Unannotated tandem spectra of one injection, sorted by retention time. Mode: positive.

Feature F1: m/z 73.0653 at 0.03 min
73.0652 999
68.3957 125
56.0501 152
55.0549 203
50.7110 125

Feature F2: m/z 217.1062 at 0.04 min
217.1052 999
176.9838 236
173.0803 841
155.0698 971
129.0699 128
111.1169 563
111.0441 496
89.0601 155
83.0495 158
69.0704 779

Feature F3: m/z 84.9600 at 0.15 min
84.9601 362
67.0547 297
67.0170 221
57.0341 88
56.9655 999

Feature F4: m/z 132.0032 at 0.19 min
115.9644 31
113.9637 756
105.0702 49
90.9480 231
88.0049 35
73.0654 67
72.9377 999
60.0451 42

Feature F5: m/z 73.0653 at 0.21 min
73.0654 999
70.6084 73
69.9066 65
65.3523 67
61.5136 71
60.3989 62
56.0501 100
55.0549 444
54.6296 65
53.4250 73

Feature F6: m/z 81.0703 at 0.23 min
81.0703 999
79.0547 686
56.9655 58
53.0392 56

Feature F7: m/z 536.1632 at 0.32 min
414.4913 89
359.0261 91
357.8512 85
344.9758 322
300.0610 127
299.0609 999
281.0508 450
167.0552 169
149.0444 517
73.0472 146

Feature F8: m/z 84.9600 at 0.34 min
84.9599 142
67.0549 135
67.0170 305
56.9655 999

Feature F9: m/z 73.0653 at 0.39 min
73.0653 999
66.9957 57
58.8888 52
57.0340 59
56.0503 102
55.0550 492

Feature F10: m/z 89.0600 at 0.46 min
89.0599 23
72.0813 145
72.0450 660
61.0290 999
56.9654 168

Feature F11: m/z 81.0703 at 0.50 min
81.0703 999
79.0546 702
58.9472 53
56.9653 66

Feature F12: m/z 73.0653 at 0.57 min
73.0652 999
56.0502 142
55.0548 679

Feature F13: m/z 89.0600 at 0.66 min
89.0603 55
72.0814 205
72.0450 999
61.0291 942
56.9656 239

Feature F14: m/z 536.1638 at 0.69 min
344.9739 108
344.4138 82
299.0608 999
291.0672 75
281.0511 466
239.0931 86
182.9480 75
167.0542 101
149.0449 341
73.0472 136

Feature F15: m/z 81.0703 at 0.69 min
81.0702 999
79.0545 600
56.9653 46
53.0391 42

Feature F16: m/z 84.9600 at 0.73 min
84.9600 422
67.0546 88
67.0171 115
56.9655 999

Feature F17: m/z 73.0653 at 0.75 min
73.0652 999
60.5711 106
55.0550 310

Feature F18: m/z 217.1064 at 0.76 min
217.1054 929
176.9836 184
173.0802 986
155.0697 889
129.0697 162
111.1168 550
111.0441 486
89.0601 170
83.0496 199
69.0704 999

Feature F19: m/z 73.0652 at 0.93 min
73.0656 999
61.5246 87
60.5032 74
59.3828 75
57.0981 94
55.0549 461
53.7663 73

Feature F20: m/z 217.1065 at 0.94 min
217.1053 778
176.9842 239
173.0804 805
155.0699 960
129.0700 157
111.1169 692
111.0443 611
89.0601 170
83.0496 175
69.0705 999

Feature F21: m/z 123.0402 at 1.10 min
106.0041 62
105.0033 661
100.0245 73
88.0234 131
87.9937 88
86.9930 999
79.0183 346
70.0131 141
68.9827 264
56.9655 137

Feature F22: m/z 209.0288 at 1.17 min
191.0586 97
191.0220 246
163.0273 371
145.0170 289
143.9965 52
125.9861 255
102.9704 53
100.9911 49
84.9601 999
56.9654 48

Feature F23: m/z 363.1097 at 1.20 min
279.0545 48
250.9391 171
248.9007 46
234.9613 152
232.9276 916
216.9503 394
214.9174 999
198.9398 122
186.9220 200
84.9601 200

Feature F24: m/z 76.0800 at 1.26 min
76.0762 379
59.0736 365
58.0658 999
56.9655 21

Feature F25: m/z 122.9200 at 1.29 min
105.0034 404
100.0243 61
87.9938 61
86.9930 999
84.0812 39
82.0142 78
79.0182 37
72.0813 36
70.0657 36
68.9827 490

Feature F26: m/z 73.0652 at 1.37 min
73.0652 293
67.0904 87
61.4849 94
58.0658 181
56.9654 999
56.0500 229
55.0548 207
53.4193 97
51.0607 95

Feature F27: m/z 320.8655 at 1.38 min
252.1547 48
237.0043 94
236.0794 457
151.9509 177
149.0112 53
122.9243 999
88.9845 38
84.0812 45
84.0446 40
70.0656 58

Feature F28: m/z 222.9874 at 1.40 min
222.9879 59
177.0542 112
150.0265 46
149.0230 999
134.0268 408
129.1021 23
88.0219 162
84.0810 20

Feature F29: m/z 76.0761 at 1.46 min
76.0761 346
59.0736 360
58.0658 999

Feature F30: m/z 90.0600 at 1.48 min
77.9200 84
73.0842 94
72.9375 111
72.0811 446
56.9654 999
52.9662 74

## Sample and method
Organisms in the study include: Bacteria, Fungi
MS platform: Q Exactive Plus
Preparation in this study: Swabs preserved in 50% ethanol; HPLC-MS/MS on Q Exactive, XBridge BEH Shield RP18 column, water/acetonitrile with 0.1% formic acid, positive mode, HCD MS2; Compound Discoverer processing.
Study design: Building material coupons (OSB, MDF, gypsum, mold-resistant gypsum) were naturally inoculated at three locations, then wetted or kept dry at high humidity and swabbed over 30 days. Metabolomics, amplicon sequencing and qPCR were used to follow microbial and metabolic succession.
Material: building material coupon swab
Setting: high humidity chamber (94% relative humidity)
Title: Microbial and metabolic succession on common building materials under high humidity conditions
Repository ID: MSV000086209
